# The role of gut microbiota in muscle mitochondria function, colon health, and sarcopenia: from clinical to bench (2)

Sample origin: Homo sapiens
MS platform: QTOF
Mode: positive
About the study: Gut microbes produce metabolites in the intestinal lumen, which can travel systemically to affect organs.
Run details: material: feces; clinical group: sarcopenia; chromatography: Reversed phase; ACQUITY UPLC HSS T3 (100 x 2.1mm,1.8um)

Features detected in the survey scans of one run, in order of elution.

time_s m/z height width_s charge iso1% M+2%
68 136.075 1.6e3 3 - - -
68 165.054 1.4e3 3 - - -
68 70.065 8.4e2 4 - - -
68 123.044 7.3e2 3 - - -
68 175.108 7.3e2 4 - - -
68 204.087 6.6e2 2 - - -
68 258.095 6.5e2 2 - - -
68 224.091 6.4e2 2 - - -
68 244.138 5.9e2 2 - - -
68 340.139 5.7e2 3 - - -
68 231.145 5.4e2 3 - - -
68 118.086 5.3e2 5 - - -
68 360.165 5.2e2 5 - - -
68 418.191 3.8e2 3 - - -
68 186.077 3.3e2 2 - - -
68 269.160 3.0e2 3 - - -
69 288.196 1.2e3 4 - - -
69 258.181 1.2e3 4 - - -
69 278.123 5.1e2 4 - - -
69 270.096 4.7e2 4 - - -
69 154.087 4.1e2 2 - - -
69 276.155 3.4e2 4 - - -
69 359.263 2.8e2 2 - - -
69 130.050 2.6e2 2 - - -
69 216.145 1.1e3 4 - - -
69 342.155 1.0e3 5 - - -
69 84.081 9.9e2 11 - - -
69 330.155 9.3e2 4 - - -
69 200.102 8.9e2 3 - - -
69 186.124 8.8e2 4 - - -
69 113.034 7.5e2 2 - - -
69 86.060 7.0e2 8 - - -
69 84.045 5.6e2 20 - - -
69 246.181 5.2e2 6 - - -
69 312.145 5.0e2 8 - - -
69 240.086 4.0e2 2 - - -
70 192.962 1.5e3 13 - - -
70 247.129 1.5e3 4 - - -
70 165.131 9.2e2 16 - - -
70 354.047 8.4e2 4 - - -
70 258.155 7.8e2 4 - - -
70 263.113 5.4e2 3 - - -
70 205.021 5.4e2 3 - - -
70 165.103 4.8e2 5 - - -
70 215.103 4.7e2 3 - - -
70 147.114 4.3e2 8 - - -
70 196.097 3.0e2 5 - - -
70 229.118 7.2e2 4 - - -
70 256.129 6.2e2 3 - - -
70 77.039 5.9e2 4 - - -
70 104.108 4.5e2 30 - - -
70 98.097 3.7e2 3 - - -
70 216.207 3.6e2 2 - - -
70 215.139 3.3e2 8 - - -
70 148.060 3.3e2 3 - - -
71 268.027 3.6e2 3 - - -
71 226.108 3.5e2 3 - - -
71 144.102 8.3e2 4 - - -
71 257.117 6.5e2 5 - - -
72 74.060 1.4e3 4 - - -
72 69.070 1.4e3 7 - - -
72 236.128 1.1e3 6 - - -
72 198.160 6.2e2 5 - - -
72 305.056 5.6e2 3 - - -
72 308.083 4.4e2 4 - - -
72 160.096 3.2e2 2 - - -
72 176.066 4.3e2 2 - - -
72 301.145 3.0e2 2 - - -
73 444.281 2.7e2 4 - - -
73 229.155 4.8e2 3 - - -
73 151.123 3.1e2 6 - - -
74 187.155 7.4e2 5 - - -
74 163.123 3.6e2 4 - - -
74 203.175 6.8e2 9 - - -
74 201.159 5.9e2 4 - - -
74 202.033 4.9e2 3 - - -
74 221.027 3.6e2 3 - - -
74 185.165 3.3e2 2 - - -
74 113.994 3.1e2 3 - - -
75 261.144 9.1e2 4 - - -
75 209.128 9.0e2 5 - - -
75 235.991 8.2e2 4 - - -
75 156.980 5.2e2 4 - - -
75 346.197 5.0e2 5 - - -
75 240.087 4.3e2 4 - - -
76 228.170 7.8e2 5 - - -
76 209.964 6.1e2 22 - - -
76 269.113 4.0e2 4 - - -
77 427.229 1.2e3 3 - - -
77 267.057 5.0e2 3 - - -
77 180.102 4.3e2 7 - - -
77 177.993 4.0e2 25 - - -
77 135.081 6.7e2 3 - - -
77 153.091 5.8e2 2 - - -
77 265.129 5.6e2 6 - - -
77 204.008 4.9e2 3 - - -
77 159.029 4.1e2 4 - - -
77 270.134 4.0e2 3 - - -
77 81.034 3.5e2 3 - - -
77 91.055 3.3e2 2 - - -
77 239.103 2.9e2 3 - - -
78 307.043 1.3e3 4 - - -
78 185.997 1.1e3 3 - - -
78 173.067 6.3e2 2 - - -
78 113.034 3.7e2 2 - - -
78 138.092 3.6e2 7 - - -
78 107.086 3.1e2 3 - - -
78 82.015 2.8e2 2 - - -
78 230.223 8.2e2 5 - - -
78 211.094 5.4e2 3 - - -
78 185.092 4.8e2 5 - - -
78 367.055 4.5e2 3 - - -
79 255.170 4.6e2 4 - - -
79 382.149 3.4e2 6 - - -
79 231.080 2.4e2 4 - - -
79 225.121 3.7e2 4 - - -
80 306.080 4.5e2 3 - - -
80 198.087 1.1e3 5 - - -
80 127.123 3.4e2 5 - - -
81 114.089 4.2e2 16 - - -
81 258.993 3.3e2 7 - - -
81 98.060 4.7e2 4 - - -
81 68.995 3.0e2 4 - - -
82 182.079 1.3e3 4 - - -
82 142.087 8.1e2 3 - - -
82 264.109 3.9e2 8 - - -
82 61.012 3.1e2 11 - - -
83 100.076 6.3e2 9 - - -
83 179.964 4.8e2 32 - - -
83 159.112 3.9e2 3 - - -
84 150.091 5.1e2 8 - - -
84 174.113 3.2e2 4 - - -
84 123.055 3.6e2 2 - - -
85 168.064 4.4e2 3 - - -
85 86.061 1.4e3 5 - - -
85 194.118 3.7e2 5 - - -
86 159.030 4.3e2 4 - - -
86 189.124 9.8e2 7 - - -
86 411.234 4.2e2 3 - - -
86 127.050 3.8e2 2 - - -
87 275.075 1.4e3 5 - - -
87 291.048 6.3e2 5 - - -
87 153.065 5.5e2 4 - - -
87 110.035 4.1e2 5 - - -
88 268.154 6.7e2 7 - - -
88 122.068 3.7e2 4 - - -
88 178.986 3.4e2 10 - - -
88 103.054 3.8e2 2 - - -
89 198.062 1.2e3 6 - - -
89 262.107 3.1e2 6 - - -
89 77.039 2.5e2 6 - - -
89 290.086 1.2e3 5 - - -
89 349.259 4.6e2 5 - - -
89 181.059 4.0e2 3 - - -
89 306.060 3.7e2 5 - - -
90 136.930 3.6e2 11 - - -
90 160.134 3.4e2 17 - - -
90 242.186 9.5e2 7 - - -
90 258.145 9.4e2 9 - - -
90 239.138 7.9e2 11 - - -
90 135.030 7.8e2 6 - - -
90 127.956 2.8e2 6 - - -
90 215.139 2.7e2 2 - - -
91 231.145 1.1e3 7 - - -
91 436.186 6.7e2 5 - - -
91 337.139 6.4e2 7 - - -
91 155.082 5.3e2 4 - - -
91 308.136 3.0e2 3 - - -
91 141.040 7.4e2 70 - - -
91 225.159 3.1e2 5 - - -
92 157.974 7.9e2 57 - - -
92 253.118 5.8e2 4 - - -
92 159.077 4.0e2 12 - - -
92 114.086 3.5e2 5 - - -
92 281.209 3.1e2 4 - - -
92 329.063 2.7e2 2 - - -
92 205.969 6.7e2 4 - - -
93 313.089 5.6e2 12 - - -
93 273.097 5.3e2 6 - - -
93 246.996 4.9e2 3 - - -
93 136.924 3.5e2 2 - - -
93 295.079 3.3e2 3 - - -
93 302.207 1.1e3 7 - - -
93 143.019 5.2e2 59 - - -
93 56.966 3.6e2 23 - - -
93 174.149 3.4e2 3 - - -
93 159.994 3.2e2 20 - - -
93 287.142 2.9e2 3 - - -
94 82.998 1.4e3 70 - - -
94 269.223 4.9e2 5 - - -
94 325.175 6.6e2 7 - - -
94 158.081 4.8e2 7 - - -
95 174.964 7.4e2 53 - - -
95 263.116 4.2e2 6 - - -
95 128.951 3.4e2 21 - - -
95 337.172 3.2e2 8 - - -
95 153.041 7.9e2 6 - - -
95 128.070 5.4e2 5 - - -
95 294.134 5.1e2 17 - - -
95 132.958 4.7e2 53 - - -
